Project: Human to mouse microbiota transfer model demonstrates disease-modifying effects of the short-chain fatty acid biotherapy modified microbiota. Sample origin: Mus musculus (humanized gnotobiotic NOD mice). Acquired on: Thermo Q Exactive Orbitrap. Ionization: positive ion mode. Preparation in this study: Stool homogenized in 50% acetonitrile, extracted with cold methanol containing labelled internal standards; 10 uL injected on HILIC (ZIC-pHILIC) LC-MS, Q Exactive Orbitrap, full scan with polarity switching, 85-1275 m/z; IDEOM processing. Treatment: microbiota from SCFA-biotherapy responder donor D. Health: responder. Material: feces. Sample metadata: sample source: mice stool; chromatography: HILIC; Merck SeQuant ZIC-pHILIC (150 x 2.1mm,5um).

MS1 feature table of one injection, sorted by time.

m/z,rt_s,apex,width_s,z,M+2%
350.2085,459,2.0e6,6,-,-
276.0893,459,2.0e6,53,-,-
366.1535,459,1.9e6,21,-,-
400.2479,459,1.9e6,5,-,-
362.2081,459,1.9e6,6,-,-
242.1392,459,1.9e6,12,-,-
253.1552,459,1.9e6,33,-,-
319.1660,459,1.9e6,8,-,-
358.1492,459,1.9e6,42,-,-
364.1875,459,1.8e6,15,-,-
246.1128,459,1.8e6,9,-,-
407.1817,459,1.8e6,5,-,-
375.1553,459,1.8e6,11,-,-
220.1340,459,1.7e6,4,-,-
264.0869,459,1.7e6,19,-,-
207.1135,459,1.7e6,6,-,-
435.1777,459,1.6e6,45,-,-
256.1531,459,1.6e6,4,-,-
234.1131,459,1.6e6,5,-,-
275.1389,459,1.5e6,13,-,-
368.1339,459,1.5e6,9,-,-
289.1547,459,1.5e6,4,-,-
351.1922,459,1.4e6,7,-,-
317.1503,459,1.4e6,5,-,-
227.1120,459,1.4e6,11,-,-
318.1342,459,1.3e6,11,-,-
396.1654,459,1.3e6,10,-,-
356.1705,459,1.3e6,7,-,-
321.1815,459,1.3e6,5,-,-
232.0974,459,1.3e6,7,-,-
379.1868,459,1.1e6,13,-,-
324.1433,460,5.6e6,14,-,-
639.3251,460,5.4e6,10,1,-
270.1336,460,5.2e6,22,-,-
239.1395,460,5.2e6,10,-,-
254.1390,460,4.9e6,10,-,-
172.0973,460,4.8e6,11,-,-
334.2383,460,4.5e6,6,-,-
208.1338,460,4.4e6,5,-,-
206.1182,460,4.2e6,5,-,-
263.1394,460,4.1e6,11,-,-
323.1598,460,4.1e6,15,-,-
321.2173,460,3.9e6,8,-,-
340.1377,460,3.9e6,18,-,-
252.1234,460,3.9e6,15,-,-
306.1480,460,3.8e6,7,-,-
209.0927,460,3.6e6,5,-,-
313.1180,460,3.6e6,9,-,-
314.1231,460,3.6e6,24,-,-
280.1175,460,3.6e6,11,-,-
293.1493,460,3.5e6,5,-,-
237.1237,460,3.4e6,8,-,-
317.1138,460,3.2e6,17,-,-
257.1500,460,3.1e6,30,-,-
321.1439,460,3.1e6,22,-,-
363.1551,460,3.1e6,8,-,-
307.1659,460,3.0e6,8,-,-
350.1235,460,3.0e6,9,-,-
444.2145,460,2.9e6,7,-,-
184.1086,460,2.9e6,5,-,-
198.1131,460,2.9e6,8,-,-
365.1713,460,2.9e6,11,-,-
250.1441,460,2.8e6,7,-,-
452.3128,460,2.8e6,5,-,-
347.1604,460,2.7e6,9,-,-
220.0975,460,2.7e6,13,-,-
283.1287,460,2.7e6,24,-,-
337.1396,460,2.6e6,20,-,-
343.1294,460,2.5e6,12,-,-
379.1506,460,2.5e6,9,-,-
280.1545,460,2.5e6,5,-,-
154.0867,460,2.5e6,6,-,-
285.1239,460,2.5e6,5,-,-
395.1818,460,2.4e6,7,-,-
200.1400,460,2.4e6,5,-,-
188.1288,460,2.3e6,9,-,-
261.1237,460,2.3e6,9,-,-
324.1925,460,2.2e6,4,-,-
320.1133,460,2.1e6,14,-,-
405.1658,460,2.1e6,24,-,-
332.1708,460,2.1e6,18,-,-
305.1496,460,2.1e6,13,-,-
332.1979,460,2.0e6,5,-,-
277.1551,460,2.0e6,7,-,-
273.1818,460,2.0e6,6,-,-
178.1233,460,1.9e6,5,-,-
336.1932,460,1.9e6,5,-,-
456.2131,460,1.9e6,10,-,-
244.0978,460,1.9e6,8,-,-
302.1599,460,1.9e6,18,-,-
249.1243,460,1.8e6,12,-,-
157.0975,460,1.8e6,8,-,-
227.1395,460,1.8e6,16,-,-
291.1461,460,1.7e6,10,-,-
318.1550,460,1.7e6,33,-,-
270.1466,460,1.7e6,10,-,-
341.1501,460,1.7e6,7,-,-
369.1663,460,1.6e6,6,-,-
366.2040,460,1.6e6,8,-,-
310.2125,460,1.6e6,6,-,-
353.2078,460,1.6e6,6,-,-
241.1550,460,1.6e6,15,-,-
332.1502,460,1.5e6,5,-,-
313.1766,460,1.5e6,5,-,-
316.1190,460,1.5e6,7,-,-
460.2899,460,1.5e6,7,-,-
304.1547,460,1.5e6,5,-,-
448.2808,460,1.4e6,10,-,-
329.1709,460,1.4e6,53,-,-
352.2244,460,1.4e6,8,-,-
265.1552,460,1.3e6,5,-,-
464.2030,460,1.3e6,6,-,-
357.1451,460,1.3e6,14,-,-
367.1869,460,1.3e6,122,-,-
245.1500,460,1.2e6,11,-,-
346.1282,460,1.2e6,9,-,-
325.1384,461,5.6e6,28,1,-
429.1454,461,5.5e6,7,-,-
174.1130,461,4.6e6,5,-,-
443.1614,461,4.0e6,7,-,-
435.2245,461,3.6e6,7,-,-
264.1233,461,3.2e6,16,-,-
353.1704,461,3.1e6,44,-,-
361.1399,461,2.9e6,10,-,-
333.1442,461,2.5e6,10,-,-
308.1124,461,2.4e6,42,-,-
278.1390,461,2.3e6,6,-,-
409.1645,461,2.3e6,12,-,-
304.1187,461,2.2e6,17,-,-
127.0869,461,2.2e6,8,-,-
346.1872,461,1.7e6,6,-,-
360.1915,461,1.7e6,43,-,-
291.1332,461,1.7e6,10,-,-
394.1977,461,1.6e6,24,-,-
372.2289,461,1.5e6,9,-,-
331.1300,461,1.5e6,21,-,-
315.1354,461,1.2e6,11,-,-
330.2039,461,1.2e6,7,-,-
227.1506,461,1.2e6,5,-,-
267.1708,461,1.2e6,10,-,-
327.1547,462,5.2e6,9,-,-
452.2413,462,5.0e6,8,-,-
341.1702,462,4.7e6,14,-,-
309.1805,462,3.3e6,13,-,-
226.1191,462,3.0e6,28,-,-
299.1734,462,2.3e6,12,-,-
258.1236,462,2.1e6,5,-,-
247.1081,462,1.7e6,8,-,-
330.1543,462,1.7e6,28,-,-
223.1698,463,5.5e6,6,-,-
271.1908,463,4.1e6,9,-,-
301.1036,463,4.1e6,5,-,-
292.1177,463,3.6e6,17,-,-
334.1642,463,3.3e6,9,-,-
233.1498,463,3.1e6,20,-,-
186.1132,463,3.0e6,23,-,-
200.1287,463,2.9e6,11,-,-
228.1601,463,2.8e6,6,-,-
133.1015,463,2.2e6,10,-,-
266.0666,463,2.0e6,5,-,-
255.1593,463,1.1e6,22,-,-
216.1236,464,5.3e6,18,-,-
222.0768,464,5.1e6,7,-,-
248.0925,464,4.5e6,13,-,-
230.1391,464,3.7e6,17,-,-
284.1262,464,3.4e6,14,-,-
263.1036,464,3.3e6,6,-,-
228.0697,464,3.3e6,7,-,-
325.1051,464,2.5e6,4,-,-
367.1498,464,2.4e6,14,-,-
216.1026,464,2.4e6,8,-,-
195.1133,464,1.8e6,15,-,-
318.3009,464,1.7e6,16,-,-
319.2024,464,1.4e6,12,-,-
415.1296,465,4.7e6,8,-,-
298.1275,465,4.1e6,47,-,-
264.1090,465,2.2e6,13,-,-
295.0795,465,2.1e6,10,-,-
201.0763,465,1.3e6,12,-,-
243.0981,465,1.3e6,17,-,-
339.1069,465,1.3e6,6,-,-
371.1933,465,1.3e6,7,-,-
467.2874,466,1.6e6,11,-,-
215.0558,466,1.6e6,5,-,-
280.0818,466,1.2e6,16,-,-
408.3112,467,5.3e6,8,-,-
385.2134,467,3.9e6,14,1,-
364.2236,467,2.9e6,14,-,-
278.1019,467,2.9e6,25,-,-
152.0710,467,2.6e6,14,-,-
232.1547,467,2.5e6,40,-,-
373.2741,467,1.7e6,9,-,-
162.0553,467,1.7e6,6,-,-
369.1772,467,1.7e6,17,-,-
260.2589,467,1.3e6,14,-,-
239.1029,467,3.3e6,17,-,-
255.0866,467,2.5e6,30,-,-
195.0659,467,2.2e6,10,-,-
281.0928,467,1.8e6,11,-,-
245.1221,467,1.5e6,12,-,-
